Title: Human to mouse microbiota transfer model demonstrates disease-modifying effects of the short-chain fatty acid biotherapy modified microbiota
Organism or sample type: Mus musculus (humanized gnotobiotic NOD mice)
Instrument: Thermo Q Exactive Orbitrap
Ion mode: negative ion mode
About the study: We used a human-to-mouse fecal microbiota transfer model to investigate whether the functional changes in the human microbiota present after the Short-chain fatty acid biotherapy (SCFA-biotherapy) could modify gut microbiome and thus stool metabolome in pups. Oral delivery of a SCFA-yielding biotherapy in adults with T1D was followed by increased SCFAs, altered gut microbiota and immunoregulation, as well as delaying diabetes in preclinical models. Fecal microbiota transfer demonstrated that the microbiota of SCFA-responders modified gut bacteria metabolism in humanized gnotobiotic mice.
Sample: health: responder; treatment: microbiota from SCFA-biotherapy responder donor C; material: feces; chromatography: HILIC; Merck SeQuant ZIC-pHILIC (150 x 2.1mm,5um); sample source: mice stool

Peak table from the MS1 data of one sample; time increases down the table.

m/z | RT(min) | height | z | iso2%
149.0816 | 9.96 | 2.8e5 | - | -
530.1284 | 9.97 | 8.0e5 | - | -
261.0617 | 9.97 | 6.0e5 | - | -
383.1565 | 9.97 | 4.5e5 | - | -
347.1245 | 9.97 | 4.2e5 | - | -
186.9706 | 9.97 | 4.1e5 | - | -
569.1123 | 9.97 | 3.2e5 | - | -
114.0195 | 9.97 | 3.2e5 | - | -
275.1018 | 9.99 | 1.0e6 | - | -
304.1033 | 9.99 | 7.5e5 | - | -
164.0651 | 9.99 | 4.0e5 | - | -
193.0504 | 10.00 | 2.1e6 | - | -
173.0817 | 10.00 | 1.4e6 | - | -
431.1193 | 10.00 | 1.3e6 | 1 | -
122.0659 | 10.00 | 1.2e6 | - | -
248.1137 | 10.00 | 8.8e5 | - | -
146.0457 | 10.00 | 7.3e5 | - | -
207.0171 | 10.00 | 6.5e5 | - | -
276.1083 | 10.00 | 3.6e5 | - | -
207.0505 | 10.00 | 3.4e5 | - | -
365.1958 | 10.00 | 3.0e5 | - | -
739.4944 | 10.00 | 2.9e5 | - | -
265.1191 | 10.02 | 2.1e6 | - | -
323.0771 | 10.02 | 1.5e6 | 1 | -
270.0610 | 10.02 | 6.6e5 | - | -
327.1181 | 10.02 | 5.7e5 | - | -
346.1617 | 10.02 | 3.1e5 | - | -
205.5825 | 10.02 | 2.9e5 | - | -
101.0242 | 10.03 | 8.2e5 | - | -
202.1079 | 10.03 | 8.2e5 | - | -
206.9648 | 10.03 | 5.8e5 | - | -
268.9712 | 10.03 | 4.9e5 | - | -
357.2502 | 10.03 | 3.4e5 | - | -
223.0392 | 10.03 | 3.4e5 | - | -
247.0278 | 10.03 | 3.3e5 | - | -
100.0529 | 10.05 | 7.4e5 | - | -
451.1925 | 10.05 | 6.2e5 | - | -
180.0665 | 10.05 | 4.4e5 | - | -
412.0547 | 10.05 | 3.3e5 | - | -
181.0619 | 10.05 | 3.2e5 | - | -
